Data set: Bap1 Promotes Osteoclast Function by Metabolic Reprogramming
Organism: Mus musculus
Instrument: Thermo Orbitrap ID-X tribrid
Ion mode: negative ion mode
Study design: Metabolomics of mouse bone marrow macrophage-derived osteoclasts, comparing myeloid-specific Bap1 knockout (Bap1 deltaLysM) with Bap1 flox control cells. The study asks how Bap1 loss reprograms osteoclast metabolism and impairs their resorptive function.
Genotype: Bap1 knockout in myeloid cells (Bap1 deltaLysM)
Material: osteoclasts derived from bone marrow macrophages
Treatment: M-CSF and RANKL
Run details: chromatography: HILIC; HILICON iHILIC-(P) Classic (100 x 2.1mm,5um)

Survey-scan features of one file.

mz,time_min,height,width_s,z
269.014,4.61,1.6e4,11,-
346.991,4.61,1.2e4,11,-
235.954,4.61,5.8e3,29,-
94.983,4.61,4.6e3,25,-
193.072,4.61,4.4e3,11,-
268.018,4.61,4.1e3,9,-
268.105,4.61,2.9e3,9,-
227.104,4.61,2.4e3,9,-
160.040,4.61,2.0e3,14,-
154.062,4.61,1.9e3,27,-
241.108,4.61,1.9e3,27,-
97.030,4.61,1.4e3,9,-
359.157,4.64,2.5e3,14,-
78.959,4.64,2.0e3,22,-
277.129,4.64,1.7e3,16,-
426.287,4.67,7.5e3,19,-
216.063,4.67,3.6e3,9,-
141.067,4.67,2.5e3,25,-
132.057,4.67,2.3e3,31,-
332.147,4.67,2.0e3,9,-
312.823,4.67,1.6e3,13,-
153.067,4.67,1.5e3,14,-
203.056,4.67,1.5e3,27,-
87.009,4.70,2.5e4,32,-
242.080,4.70,2.3e4,7,-
88.041,4.70,1.8e4,9,-
288.120,4.70,1.5e4,11,-
219.099,4.70,1.5e4,13,-
215.033,4.70,1.2e4,9,-
211.001,4.70,1.2e4,11,-
241.002,4.70,6.3e3,9,-
361.006,4.70,5.5e3,7,-
353.089,4.70,4.0e3,11,-
217.030,4.70,3.9e3,9,-
96.960,4.70,3.5e3,32,-
272.089,4.70,2.8e3,13,-
188.068,4.70,2.7e3,11,-
152.046,4.70,1.9e3,32,-
77.970,4.70,1.8e3,23,-
80.975,4.70,1.7e3,27,-
399.026,4.70,1.2e3,7,-
114.936,4.73,2.9e4,27,-
157.036,4.73,2.9e4,11,1
161.045,4.73,1.1e4,16,-
242.052,4.73,9.9e3,9,-
482.065,4.73,9.0e3,7,-
367.105,4.73,7.3e3,7,-
283.030,4.73,5.3e3,9,-
178.040,4.73,3.9e3,9,-
113.024,4.76,9.3e3,16,-
71.014,4.76,8.4e3,19,-
344.040,4.76,4.8e3,11,-
248.080,4.76,1.5e3,16,-
176.056,4.79,3.0e4,10,-
179.056,4.79,2.5e4,16,-
158.046,4.79,9.4e3,17,-
190.018,4.79,7.8e3,10,-
496.148,4.79,7.5e3,9,-
341.146,4.82,3.8e4,9,1
391.571,4.82,3.0e4,12,2
88.040,4.82,2.1e4,35,-
784.152,4.82,2.1e4,14,-
626.194,4.82,8.4e3,17,-
127.897,4.82,8.1e3,33,-
404.142,4.82,8.1e3,10,-
84.009,4.82,5.4e3,20,-
112.052,4.85,3.8e4,33,-
227.202,4.85,2.2e4,26,1
529.188,4.85,1.9e4,12,-
142.051,4.85,1.6e4,17,-
125.900,4.85,1.5e4,53,-
115.051,4.85,1.3e4,56,-
269.213,4.85,8.0e3,24,-
269.249,4.85,7.3e3,22,-
164.035,4.85,5.7e3,12,-
74.025,4.88,2.7e4,34,-
284.268,4.88,2.3e4,26,-
519.186,4.88,2.2e4,12,-
88.004,4.88,2.0e4,15,-
126.905,4.88,1.9e4,44,-
132.929,4.88,1.4e4,54,-
148.040,4.88,1.4e4,26,-
371.094,4.88,1.3e4,10,-
253.217,4.88,1.0e4,22,-
103.040,4.88,1.0e4,49,-
136.040,4.88,9.5e3,24,-
157.123,4.88,9.4e3,55,-
246.017,4.88,8.7e3,15,-
617.242,4.88,7.9e3,12,-
278.034,4.88,7.5e3,15,-
96.985,4.88,6.6e3,35,-
154.087,4.88,6.1e3,15,-
120.057,4.88,5.9e3,53,-
74.991,4.88,5.8e3,17,-
139.051,4.88,5.0e3,7,-
173.045,4.88,4.4e3,40,-
171.139,4.88,4.2e3,27,-
87.003,4.88,3.3e3,14,-
98.025,4.90,3.5e4,22,-
103.004,4.90,3.4e4,12,-
98.061,4.90,3.3e4,13,-
91.030,4.90,3.3e4,58,-
130.931,4.90,3.3e4,53,-
101.024,4.90,2.9e4,38,-
639.186,4.90,2.8e4,12,1
77.025,4.90,2.7e4,13,-
119.035,4.90,2.6e4,12,-
280.104,4.90,2.6e4,10,-
625.191,4.90,2.5e4,17,-
96.977,4.90,2.3e4,44,-
529.190,4.90,2.3e4,12,-
334.095,4.90,1.8e4,12,-
344.075,4.90,1.8e4,12,-
279.233,4.90,1.6e4,13,-
283.081,4.90,1.5e4,13,-
91.040,4.90,1.4e4,17,-
231.099,4.90,1.0e4,10,-
154.301,4.90,7.9e3,7,-
135.945,4.90,7.8e3,47,-
110.025,4.90,7.8e3,15,-
127.051,4.90,7.6e3,13,-
126.056,4.90,7.1e3,10,-
390.101,4.90,7.1e3,15,-
306.485,4.90,6.4e3,10,-
348.087,4.90,6.4e3,10,-
212.835,4.90,6.2e3,24,-
141.020,4.90,6.2e3,20,-
77.276,4.90,6.1e3,13,-
137.036,4.90,5.9e3,19,-
77.276,4.90,5.7e3,12,-
143.108,4.90,4.6e3,17,-
202.079,4.90,3.4e3,15,-
77.025,4.93,3.3e4,13,-
178.051,4.93,3.1e4,45,-
99.020,4.93,2.6e4,27,-
617.174,4.93,2.4e4,12,-
408.024,4.93,1.8e4,15,-
220.083,4.93,1.6e4,13,-
948.290,4.93,1.4e4,10,-
135.045,4.93,1.3e4,19,-
68.691,4.93,1.3e4,10,-
77.014,4.93,9.8e3,12,-
373.087,4.93,8.7e3,10,-
154.303,4.93,8.3e3,12,-
124.040,4.93,8.1e3,58,-
125.036,4.93,7.8e3,19,-
241.218,4.93,7.8e3,26,-
346.072,4.93,7.7e3,17,-
624.192,4.93,7.2e3,17,-
346.054,4.93,7.0e3,15,-
168.078,4.93,6.9e3,13,-
309.725,4.93,6.2e3,7,-
68.996,4.93,4.9e3,18,-
95.980,4.96,3.2e4,49,-
173.495,4.96,2.8e4,15,-
281.249,4.96,2.2e4,24,-
330.061,4.96,1.6e4,8,-
68.690,4.96,1.5e4,13,-
412.072,4.96,1.3e4,20,-
309.113,4.96,1.2e4,10,-
270.812,4.96,9.3e3,20,-
205.160,4.96,8.9e3,12,-
297.244,4.96,8.2e3,15,-
114.020,4.96,7.9e3,63,-
92.022,4.96,7.3e3,54,-
85.004,4.96,6.0e3,7,-
122.025,4.96,5.9e3,20,-
185.082,4.96,5.1e3,55,-
130.041,4.96,4.9e3,27,-
308.081,4.99,2.4e4,12,-
100.040,4.99,1.5e4,17,-
125.899,4.99,1.1e4,38,-
102.056,4.99,1.0e4,54,-
171.103,4.99,9.8e3,22,-
69.009,4.99,8.8e3,15,-
159.066,4.99,8.5e3,22,-
210.038,4.99,7.5e3,12,-
115.040,4.99,5.6e3,29,-
237.091,4.99,5.3e3,22,-
214.833,4.99,5.0e3,31,-
93.019,4.99,4.9e3,17,-
144.066,4.99,4.3e3,27,-
121.041,5.01,1.7e4,58,-
118.041,5.01,6.5e3,27,-
82.030,5.01,5.8e3,58,-
194.906,5.01,4.7e3,7,-
156.066,5.01,3.9e3,10,-
169.087,5.01,3.8e3,7,-
105.936,5.01,3.3e3,8,-
239.140,5.01,3.2e3,7,-
181.070,5.04,2.9e4,8,1
347.103,5.04,2.0e4,10,-
163.040,5.04,1.2e4,8,-
469.204,5.04,7.6e3,7,-
119.050,5.04,7.0e3,7,-
126.056,5.04,4.8e3,10,-
157.087,5.04,4.1e3,8,-
150.056,5.04,3.9e3,17,-
222.098,5.07,3.3e4,7,-
532.084,5.07,3.2e4,7,-
360.087,5.07,1.7e4,8,-
402.080,5.07,1.6e4,7,-
556.031,5.07,1.3e4,7,-
462.048,5.07,1.2e4,8,-
442.072,5.07,8.3e3,7,-
93.035,5.07,6.2e3,24,-
288.888,5.07,5.5e3,19,-
292.059,5.07,5.4e3,7,-
394.077,5.07,5.4e3,8,-
506.053,5.07,4.5e3,10,-
327.087,5.07,4.2e3,8,-
194.968,5.07,4.1e3,19,-
150.978,5.07,3.6e3,10,-
540.070,5.07,3.6e3,9,-
284.942,5.07,3.4e3,17,-
87.009,5.10,3.1e4,21,-
116.928,5.10,2.6e4,21,-
445.159,5.10,2.2e4,7,-
556.026,5.10,1.2e4,7,-
272.091,5.10,1.1e4,7,-
322.073,5.10,8.0e3,19,-
187.109,5.10,4.3e3,7,-
156.936,5.10,3.7e3,19,-
154.992,5.10,3.3e3,7,-
196.029,5.10,3.3e3,9,-
167.058,5.10,3.1e3,21,-
120.067,5.10,2.9e3,14,-
78.961,5.13,1.9e4,5,-
178.884,5.13,7.8e3,12,-
222.984,5.13,6.4e3,14,-
211.911,5.13,6.0e3,17,-
243.028,5.13,5.5e3,12,-
611.140,5.13,4.8e3,7,-
377.926,5.13,3.3e3,10,-
496.073,5.13,2.8e3,10,-
208.916,5.13,2.6e3,16,-
608.068,5.13,2.6e3,7,-
197.057,5.13,2.5e3,10,-
470.906,5.16,1.5e4,12,-
78.961,5.16,1.4e4,10,-
165.034,5.16,7.0e3,12,-
110.991,5.16,6.0e3,10,-
436.893,5.16,5.9e3,16,-
197.895,5.16,5.8e3,16,-
514.919,5.16,4.6e3,9,-
118.951,5.16,2.9e3,14,-
462.051,5.16,2.6e3,14,-
180.900,5.16,1.9e3,18,-
402.923,5.16,1.2e3,11,-
470.911,5.18,2.2e4,9,-
173.981,5.18,5.6e3,17,-
356.951,5.18,4.4e3,12,-
110.992,5.18,3.7e3,9,-
212.934,5.18,3.6e3,9,-
514.912,5.18,3.1e3,9,-
110.979,5.18,1.9e3,9,-
88.988,5.18,1.7e3,18,-
78.963,5.18,1.5e3,9,-
264.934,5.21,3.6e4,19,-
244.960,5.21,1.6e4,16,-
158.535,5.21,1.2e4,11,-
634.064,5.21,1.2e4,12,1
342.912,5.21,9.6e3,12,-
468.947,5.21,7.1e3,11,-
468.942,5.21,6.3e3,14,-
288.049,5.21,4.0e3,12,-
164.039,5.21,4.0e3,11,-
123.056,5.21,4.0e3,28,-
275.054,5.21,3.0e3,12,-
140.035,5.21,2.5e3,12,-
343.993,5.21,2.5e3,12,-
107.025,5.21,2.4e3,26,-
111.009,5.21,1.8e3,12,-
301.051,5.21,1.5e3,12,-
158.925,5.21,1.5e3,9,-
280.237,5.21,1.4e3,11,-
99.009,5.21,1.4e3,9,-
74.026,5.21,1.3e3,18,-
266.931,5.21,1.3e3,14,-
118.993,5.21,1.2e3,18,-
158.046,5.24,3.1e4,11,-
114.936,5.24,1.6e4,11,-
346.055,5.24,9.8e3,12,-
293.065,5.24,9.3e3,17,-
132.967,5.24,6.8e3,16,-
356.954,5.24,6.1e3,12,-
283.944,5.24,4.1e3,12,-
141.021,5.24,3.2e3,16,-
194.901,5.24,2.9e3,12,-
96.960,5.24,2.4e3,19,-
193.035,5.24,2.2e3,14,-
492.893,5.24,2.1e3,11,-
146.962,5.24,2.1e3,16,-
321.059,5.24,1.9e3,11,-
76.971,5.24,1.3e3,11,-
634.074,5.27,2.5e4,9,1
159.030,5.27,1.2e4,9,-
746.068,5.27,7.4e3,11,-
368.076,5.27,3.4e3,7,-
198.954,5.27,2.3e3,9,-
163.061,5.27,1.7e3,11,-
188.963,5.30,3.3e4,19,-
91.030,5.30,2.0e4,7,-
85.030,5.30,1.7e4,14,-
342.911,5.30,1.5e4,11,-
96.978,5.30,1.3e4,25,-
351.069,5.30,7.1e3,11,-
357.088,5.30,5.7e3,11,-
241.012,5.30,4.3e3,9,-
170.997,5.30,3.3e3,21,-
194.059,5.30,3.1e3,7,-
170.952,5.30,2.9e3,16,-
173.046,5.30,2.1e3,14,-
299.025,5.30,2.0e3,11,-
135.971,5.30,2.0e3,21,-
87.004,5.30,1.9e3,21,-
138.020,5.30,1.8e3,11,-
270.102,5.30,1.7e3,14,-
170.082,5.30,1.6e3,9,-
87.020,5.30,1.5e3,18,-
165.067,5.30,1.2e3,9,-
89.024,5.33,3.2e4,23,-
266.940,5.33,2.2e4,9,-
234.044,5.33,2.2e4,9,-
194.906,5.33,1.6e4,9,-
152.002,5.33,1.4e4,7,-
113.024,5.33,1.3e4,7,-
291.049,5.33,1.3e4,7,-
179.056,5.33,8.1e3,7,-
190.018,5.33,6.7e3,9,-
586.919,5.33,3.8e3,7,-
246.017,5.33,3.7e3,9,-
149.046,5.33,2.5e3,9,-
362.103,5.33,2.3e3,12,-
140.986,5.33,1.8e3,9,-
175.061,5.33,1.8e3,9,-
282.252,5.33,1.7e3,12,-
97.030,5.33,1.6e3,16,-
129.039,5.33,1.6e3,16,-
185.118,5.33,1.6e3,19,-
111.045,5.33,1.5e3,9,-
138.056,5.33,1.4e3,7,-
185.057,5.36,2.9e4,7,-
95.980,5.36,1.9e4,19,-
331.072,5.36,8.8e3,7,-
168.007,5.36,4.4e3,9,-
143.556,5.36,3.4e3,9,-
440.187,5.36,2.8e3,9,-
177.041,5.36,2.4e3,7,-
238.109,5.36,1.6e3,16,-
334.071,5.39,2.5e4,7,-
364.090,5.39,4.1e3,12,-
486.032,5.42,5.5e3,14,-
736.064,5.42,2.9e3,7,-
364.093,5.45,5.3e3,10,-
499.075,5.45,3.6e3,9,-
166.532,5.45,2.5e3,10,-
124.012,5.48,3.1e4,14,-
488.116,5.48,1.0e4,10,-
124.021,5.48,5.9e3,10,-
374.038,5.48,5.4e3,10,-
124.020,5.48,5.1e3,9,-
81.962,5.48,4.7e3,14,-
124.042,5.48,4.0e3,7,-
646.052,5.48,3.8e3,10,-
273.000,5.48,2.0e3,12,-
125.004,5.51,3.8e4,15,-
500.052,5.51,3.6e4,10,-
874.101,5.51,1.3e4,10,-
69.341,5.51,1.1e4,9,-
250.021,5.51,9.8e3,10,-
503.044,5.51,5.7e3,12,-
374.035,5.51,5.3e3,10,-
83.232,5.51,4.6e3,9,-
128.007,5.51,4.1e3,14,-
69.341,5.51,3.9e3,10,-
80.957,5.51,3.4e3,10,-
132.868,5.51,2.0e3,14,-
79.957,5.54,2.5e4,15,-
124.017,5.54,1.2e4,14,-
874.087,5.54,1.0e4,9,-
753.077,5.54,5.8e3,10,-
876.098,5.54,5.2e3,10,-
134.895,5.54,4.6e3,35,-
628.062,5.54,4.5e3,10,-
124.023,5.54,4.4e3,14,-
123.595,5.54,4.3e3,12,-
124.049,5.54,4.2e3,12,-
124.422,5.54,4.0e3,14,-
363.098,5.54,3.6e3,14,-
123.992,5.54,3.4e3,12,-
83.233,5.54,2.9e3,7,-
123.981,5.54,2.6e3,10,-
69.563,5.54,1.7e3,7,-
124.013,5.56,2.1e4,19,-
124.016,5.56,1.0e4,15,-
171.041,5.56,6.5e3,12,-
123.972,5.56,4.9e3,14,-
128.035,5.59,3.4e4,28,-
271.004,5.59,2.9e4,14,-
